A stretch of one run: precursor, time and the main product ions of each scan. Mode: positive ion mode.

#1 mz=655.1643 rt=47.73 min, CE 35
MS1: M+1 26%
{271.0648, 61} {272.1087, 84} {273.0903, 56} {274.0659, 29} {275.1418, 2} {404.1635, 2} {434.2093, 3} {435.1214, 4} {436.1837, 5} {478.1896, 5} {503.1863, 2} {519.5407, 7} {520.2438, 23} {521.2491, 36} {522.1816, 100} {523.1678, 12} {566.1557, 2} {567.3995, 4} {568.1393, 10} {636.2178, 4}

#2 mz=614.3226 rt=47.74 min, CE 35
{180.0880, 30} {305.9426, 13} {374.0126, 21} {413.3672, 15} {444.3752, 13} {533.8442, 100} {577.2352, 49} {595.4217, 52}

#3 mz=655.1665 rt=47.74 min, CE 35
{271.0702, 75} {272.0822, 100} {273.1289, 65} {274.1868, 33} {275.2113, 2} {406.2587, 3} {434.1337, 4} {435.2252, 5} {436.1912, 5} {476.3375, 3} {477.6888, 3} {478.3484, 3} {519.3876, 6} {520.2410, 29} {521.3126, 41} {522.2168, 90} {523.2485, 11} {566.2864, 2} {567.3737, 4} {568.2988, 13} {636.2089, 3}

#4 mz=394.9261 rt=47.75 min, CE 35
{152.1681, 7} {161.0482, 3} {201.1848, 6} {216.9654, 7} {269.2186, 25} {271.3285, 6} {277.3196, 9} {285.2530, 6} {299.0250, 6} {306.2180, 6} {308.1273, 20} {311.0333, 7} {323.0564, 17} {330.2245, 4} {334.1123, 7} {336.3493, 5} {338.3726, 10} {348.9738, 23} {362.3869, 3} {365.9181, 24} {367.1649, 34} {376.3743, 67} {377.2315, 100} {378.1033, 20} {379.7263, 11}

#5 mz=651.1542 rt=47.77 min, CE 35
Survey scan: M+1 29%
{271.0935, 100} {433.1029, 5} {475.2446, 3} {519.1580, 59} {565.2554, 5}

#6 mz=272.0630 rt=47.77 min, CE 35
{119.1278, 6} {121.0911, 4} {122.0326, 5} {145.0310, 18} {146.0566, 9} {147.1104, 5} {152.9546, 100} {153.9631, 44} {203.1395, 11} {204.1408, 9} {211.1076, 6} {225.0763, 17} {226.0776, 37} {229.0180, 24} {230.1421, 28} {243.1310, 10} {254.2472, 13}

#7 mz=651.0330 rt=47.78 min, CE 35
{271.0644, 100} {433.0710, 7} {475.1918, 3} {519.2624, 61} {565.2554, 5}

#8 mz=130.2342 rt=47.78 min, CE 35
{83.9225, 100}

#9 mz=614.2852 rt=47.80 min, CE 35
{214.8628, 20} {333.3513, 52} {342.9222, 16} {421.1183, 7} {452.1920, 12} {465.5236, 28} {498.2482, 18} {510.5615, 23} {528.3809, 35} {549.7281, 62} {550.3936, 49} {554.4728, 45} {555.7608, 23} {596.3807, 100} {597.2786, 20} {597.9768, 32}

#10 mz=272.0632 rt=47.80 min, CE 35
{119.0453, 7} {121.1318, 5} {122.0062, 9} {144.9977, 22} {146.0575, 25} {152.9581, 100} {153.9817, 69} {163.1988, 7} {163.9933, 5} {185.1620, 7} {186.9534, 9} {189.0175, 7} {203.9743, 38} {212.1669, 10} {213.1544, 5} {216.2269, 14} {224.0863, 13} {225.2668, 6} {226.1163, 52} {228.9254, 17} {230.1032, 54} {236.1757, 9} {239.1915, 7} {244.1976, 18} {253.2930, 21} {254.2206, 26} {255.2684, 5} {263.3123, 5}

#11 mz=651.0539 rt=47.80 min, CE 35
{271.0834, 100} {433.2130, 5} {475.1531, 3} {519.2543, 60} {565.2211, 6}

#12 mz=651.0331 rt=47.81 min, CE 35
{271.0830, 100} {403.1245, 3} {433.1387, 6} {475.2129, 3} {501.1407, 2} {519.2039, 66} {565.1747, 5}

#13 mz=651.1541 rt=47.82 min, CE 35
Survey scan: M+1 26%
{271.0786, 100} {272.1113, 13} {403.3023, 2} {433.0860, 5} {475.1581, 4} {519.1359, 57} {520.2697, 15} {565.2420, 6}

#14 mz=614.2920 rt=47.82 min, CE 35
{296.2141, 11} {333.3062, 42} {373.1003, 17} {392.0317, 9} {416.2569, 14} {421.4716, 20} {452.4026, 55} {460.3414, 22} {530.9778, 23} {568.3149, 49} {582.8714, 12} {596.3159, 100} {597.2900, 35}

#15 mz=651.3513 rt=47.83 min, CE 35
{271.0616, 100} {433.1442, 6} {475.1407, 4} {519.2513, 60} {565.1964, 6}

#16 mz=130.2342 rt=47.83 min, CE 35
{83.9323, 100} {102.0117, 3}

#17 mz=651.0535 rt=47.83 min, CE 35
{271.1416, 100} {433.1126, 6} {475.2849, 3} {519.1632, 58} {565.1491, 5}

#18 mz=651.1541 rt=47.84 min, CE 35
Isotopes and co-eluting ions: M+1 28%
{271.0693, 100} {272.1061, 14} {433.1425, 4} {475.1585, 4} {519.2103, 60} {520.2078, 13} {565.1470, 6}

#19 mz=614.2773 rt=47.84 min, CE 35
{333.3800, 56} {342.2571, 50} {392.0144, 44} {542.5973, 58} {554.5640, 22} {583.4692, 100} {596.3226, 26}

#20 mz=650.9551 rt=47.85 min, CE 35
{271.0818, 100} {433.2062, 5} {475.2147, 5} {519.1772, 55} {565.1154, 6}

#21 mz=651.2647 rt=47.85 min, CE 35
{271.1210, 100} {433.0535, 6} {475.1442, 4} {519.2241, 62} {565.2006, 6}

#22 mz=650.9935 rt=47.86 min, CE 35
{271.1641, 100} {433.0784, 5} {475.1025, 4} {519.2654, 56} {565.2742, 6}

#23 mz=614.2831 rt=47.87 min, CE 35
{274.1283, 18} {307.3366, 19} {409.3135, 100} {410.6587, 72} {538.8472, 11} {596.4519, 33}

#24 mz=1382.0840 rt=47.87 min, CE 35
{1083.6007, 25} {1202.7097, 79} {1234.4651, 100} {1264.1333, 19} {1363.6864, 59}

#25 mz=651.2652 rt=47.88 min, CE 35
{271.1098, 100} {433.1903, 7} {475.2202, 3} {519.2003, 66} {565.1140, 6}

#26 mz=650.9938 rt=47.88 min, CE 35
{271.0710, 100} {433.0811, 6} {475.2108, 4} {519.2489, 59} {565.2367, 6}

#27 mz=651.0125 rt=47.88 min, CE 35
{271.1107, 100} {433.1170, 6} {475.2308, 2} {519.1911, 60} {565.1989, 7}

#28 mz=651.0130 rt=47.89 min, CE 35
{271.1077, 100} {433.1480, 5} {475.1147, 3} {519.1769, 60} {565.2110, 4}

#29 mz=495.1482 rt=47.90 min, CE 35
{242.2758, 7} {243.1743, 2} {245.0787, 10} {247.2041, 100} {260.0152, 3} {268.1341, 2} {270.0029, 3} {291.2362, 5} {296.9209, 8} {299.2500, 4} {305.7667, 4} {320.1939, 4} {332.8613, 4} {365.0934, 2} {414.2232, 2} {418.5046, 2} {450.3927, 5} {451.7364, 6} {459.2959, 4} {476.3133, 3} {478.3756, 9} {481.3213, 2}

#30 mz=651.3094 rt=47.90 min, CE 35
{271.0596, 100} {403.2922, 2} {433.1472, 5} {475.2262, 4} {519.1846, 59} {565.2478, 5}

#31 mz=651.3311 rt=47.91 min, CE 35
{271.1864, 100} {433.1207, 5} {475.2614, 4} {519.1572, 68} {565.2028, 5}

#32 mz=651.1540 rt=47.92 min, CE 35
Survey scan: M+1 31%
{271.1523, 100} {272.0872, 92} {273.0918, 13} {433.2365, 4} {434.1547, 5} {476.1106, 4} {519.3416, 29} {520.2170, 89} {521.2202, 15} {565.4260, 2} {566.2215, 8}

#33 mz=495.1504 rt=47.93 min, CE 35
{229.2274, 6} {242.2013, 6} {245.0491, 3} {247.1680, 100} {270.3408, 17} {297.9172, 7} {332.3201, 4} {348.2083, 4} {392.4755, 3} {405.1452, 8} {421.3235, 3} {451.3346, 5} {459.0177, 2} {476.3047, 6} {477.1488, 5}

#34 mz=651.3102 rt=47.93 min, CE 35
{271.0818, 100} {403.2258, 2} {433.1649, 7} {475.1407, 4} {519.2399, 64} {565.1725, 7}

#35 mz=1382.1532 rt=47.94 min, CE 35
{919.9541, 100}

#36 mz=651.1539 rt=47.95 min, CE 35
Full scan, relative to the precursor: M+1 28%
{271.0915, 100} {272.0870, 85} {273.1099, 10} {433.0957, 2} {434.1191, 7} {475.3176, 2} {476.1958, 4} {502.2657, 2} {519.1825, 19} {520.1910, 94} {521.2328, 17} {565.6258, 3} {566.2332, 7}

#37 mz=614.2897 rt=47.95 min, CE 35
{511.7525, 21} {595.5363, 64} {598.3930, 100}

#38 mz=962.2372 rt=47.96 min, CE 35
{782.5638, 100} {894.4185, 77}

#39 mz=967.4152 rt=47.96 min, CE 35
{630.2143, 75} {661.4785, 100} {849.8322, 91}

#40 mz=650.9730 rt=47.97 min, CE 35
{271.0976, 100} {433.2223, 6} {475.2428, 4} {519.1631, 59} {565.1759, 7}

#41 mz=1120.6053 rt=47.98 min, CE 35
{636.4991, 38} {697.4248, 44} {808.3163, 50} {858.1914, 21} {898.0336, 27} {959.3799, 25} {990.1567, 100} {1076.0319, 23}

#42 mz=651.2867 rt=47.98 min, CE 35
{271.0818, 100} {433.1977, 6} {475.1971, 3} {501.3012, 2} {519.1703, 61} {565.1808, 5}

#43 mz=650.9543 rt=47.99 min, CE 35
{271.0842, 100} {433.1962, 6} {475.1962, 3} {519.1749, 59} {565.2311, 6}

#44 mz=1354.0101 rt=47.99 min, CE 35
{419.9698, 63} {424.2744, 24} {592.9582, 62} {685.3693, 32} {834.7041, 53} {973.1434, 100} {984.3906, 38} {1221.4453, 77} {1263.3173, 45} {1266.0740, 30}

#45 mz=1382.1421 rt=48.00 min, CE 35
{794.6774, 70} {1039.1813, 45} {1260.3827, 100} {1321.1813, 60}

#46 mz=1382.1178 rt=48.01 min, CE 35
{465.2786, 55} {1124.0825, 98} {1295.1505, 100}

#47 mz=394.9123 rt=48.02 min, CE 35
{200.0313, 13} {212.2051, 9} {282.0836, 9} {341.0284, 9} {342.3214, 5} {350.2122, 37} {351.3913, 13} {353.0689, 6} {358.0461, 11} {366.0950, 39} {367.0112, 75} {376.2726, 65} {377.2427, 100} {379.1588, 18} {380.1061, 16}

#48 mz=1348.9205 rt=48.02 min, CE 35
{921.1689, 44} {1038.3552, 51} {1118.0654, 100} {1216.6709, 86}

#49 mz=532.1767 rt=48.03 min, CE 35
{233.1923, 6} {283.3188, 4} {294.7526, 3} {296.1701, 5} {307.8951, 14} {387.8883, 8} {446.1944, 2} {449.5127, 6} {457.0024, 10} {458.7692, 14} {467.8570, 100} {471.3822, 4} {487.8249, 2} {494.8314, 32} {495.7681, 12} {514.9158, 10} {523.8114, 8}

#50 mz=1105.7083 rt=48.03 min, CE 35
{473.5461, 38} {651.0781, 25} {673.4879, 46} {856.0350, 70} {898.4628, 100} {911.3646, 68} {954.8016, 30} {1061.5605, 69}

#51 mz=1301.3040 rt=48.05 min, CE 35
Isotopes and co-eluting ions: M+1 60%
{1017.3407, 58} {1049.1302, 26} {1191.8105, 35} {1242.3903, 100}

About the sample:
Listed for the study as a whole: Petroselinum crispum, blank sample
MS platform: LTQ-FT (Thermo Fisher Scientific)
Run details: cultivar: Paramount; treatment: cultivation shelf grown; organism: Petroselinum crispum; tissue: root
Project: LC-MS analysis of parsley
